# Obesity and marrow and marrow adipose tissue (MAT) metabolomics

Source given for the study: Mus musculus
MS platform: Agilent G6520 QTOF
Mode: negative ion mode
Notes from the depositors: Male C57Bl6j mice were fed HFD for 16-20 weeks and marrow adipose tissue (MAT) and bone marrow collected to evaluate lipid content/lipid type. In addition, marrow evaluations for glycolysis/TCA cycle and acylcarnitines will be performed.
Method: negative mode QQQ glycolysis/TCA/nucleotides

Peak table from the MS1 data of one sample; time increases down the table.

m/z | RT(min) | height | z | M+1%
309.100 | 22.04 | 5.5e2 | - | -
663.348 | 22.04 | 4.7e2 | - | -
116.071 | 22.04 | 4.2e2 | - | -
832.070 | 22.04 | 3.8e2 | - | -
289.912 | 22.06 | 8.4e2 | - | -
348.879 | 22.06 | 6.2e2 | - | -
433.537 | 22.06 | 6.1e2 | - | -
418.231 | 22.06 | 6.0e2 | - | -
367.890 | 22.06 | 4.4e2 | - | -
260.919 | 22.06 | 4.0e2 | - | -
294.891 | 22.08 | 8.6e2 | - | -
290.905 | 22.09 | 7.2e2 | - | -
284.270 | 22.09 | 6.9e2 | - | -
430.836 | 22.11 | 6.0e2 | - | -
504.292 | 22.14 | 8.2e2 | - | -
353.857 | 22.14 | 4.4e2 | - | -
284.267 | 22.16 | 6.3e2 | - | -
532.318 | 22.16 | 5.3e2 | - | -
368.884 | 22.16 | 4.6e2 | - | -
499.286 | 22.16 | 4.0e2 | - | -
594.774 | 22.16 | 3.6e2 | - | -
136.936 | 22.18 | 6.5e2 | - | -
502.267 | 22.18 | 4.6e2 | - | -
408.280 | 22.18 | 4.1e2 | - | -
473.273 | 22.19 | 8.0e2 | - | -
490.279 | 22.19 | 6.6e2 | - | -
164.835 | 22.19 | 6.4e2 | - | -
456.833 | 22.19 | 5.5e2 | - | -
491.266 | 22.19 | 5.0e2 | - | -
291.089 | 22.19 | 4.7e2 | - | -
176.044 | 22.19 | 4.0e2 | - | -
535.810 | 22.19 | 3.7e2 | - | -
477.265 | 22.21 | 5.4e2 | - | -
345.091 | 22.23 | 4.4e2 | - | -
517.279 | 22.23 | 4.3e2 | - | -
402.998 | 22.23 | 3.5e2 | - | -
274.053 | 22.24 | 4.6e2 | - | -
257.926 | 22.26 | 8.1e2 | - | -
197.039 | 22.26 | 5.4e2 | - | -
446.239 | 22.26 | 4.9e2 | - | -
744.086 | 22.26 | 4.7e2 | - | -
259.924 | 22.28 | 5.6e2 | - | -
395.870 | 22.32 | 8.0e2 | - | -
418.229 | 22.32 | 6.1e2 | - | -
529.291 | 22.34 | 6.5e2 | - | -
233.060 | 22.34 | 5.9e2 | - | -
367.887 | 22.34 | 4.6e2 | - | -
463.996 | 22.37 | 4.0e2 | - | -
476.844 | 22.37 | 4.0e2 | - | -
156.947 | 22.37 | 3.8e2 | - | -
290.908 | 22.39 | 6.5e2 | - | -
444.866 | 22.39 | 5.0e2 | - | -
253.018 | 22.41 | 4.0e2 | - | -
464.266 | 22.42 | 5.9e2 | - | -
309.101 | 22.42 | 4.5e2 | - | -
260.921 | 22.42 | 4.2e2 | - | -
578.817 | 22.46 | 3.6e2 | - | -
517.283 | 22.47 | 4.9e2 | - | -
314.907 | 22.49 | 8.1e2 | - | -
490.805 | 22.49 | 6.0e2 | - | -
270.902 | 22.49 | 4.2e2 | - | -
449.293 | 22.49 | 3.9e2 | - | -
504.301 | 22.51 | 7.5e2 | - | -
430.837 | 22.51 | 6.1e2 | - | -
345.091 | 22.51 | 4.6e2 | - | -
434.297 | 22.51 | 4.2e2 | - | -
276.932 | 22.51 | 4.1e2 | - | -
442.868 | 22.52 | 8.3e2 | - | -
284.269 | 22.52 | 7.5e2 | - | -
176.045 | 22.54 | 4.7e2 | - | -
197.038 | 22.54 | 4.3e2 | - | -
256.236 | 22.56 | 6.4e2 | - | -
249.977 | 22.56 | 4.4e2 | - | -
470.258 | 22.57 | 6.7e2 | - | -
397.869 | 22.59 | 7.9e2 | - | -
309.099 | 22.59 | 5.8e2 | - | -
491.270 | 22.59 | 5.1e2 | - | -
474.265 | 22.59 | 3.5e2 | - | -
313.904 | 22.61 | 6.4e2 | - | -
744.084 | 22.64 | 6.9e2 | - | -
209.935 | 22.64 | 6.9e2 | - | -
529.292 | 22.64 | 5.0e2 | - | -
398.860 | 22.64 | 4.7e2 | - | -
136.935 | 22.64 | 4.7e2 | - | -
499.279 | 22.64 | 4.3e2 | - | -
279.230 | 22.64 | 4.2e2 | - | -
407.279 | 22.66 | 7.9e2 | - | -
371.536 | 22.66 | 6.1e2 | 3 | 100
504.298 | 22.67 | 5.9e2 | - | -
490.284 | 22.67 | 5.1e2 | - | -
502.263 | 22.67 | 3.9e2 | - | -
249.974 | 22.71 | 4.0e2 | - | -
233.059 | 22.71 | 4.0e2 | - | -
486.249 | 22.71 | 3.8e2 | - | -
472.252 | 22.72 | 4.1e2 | - | -
214.916 | 22.72 | 3.7e2 | - | -
395.865 | 22.74 | 6.9e2 | - | -
197.808 | 22.76 | 7.1e2 | - | -
501.271 | 22.76 | 6.2e2 | - | -
515.281 | 22.76 | 6.0e2 | - | -
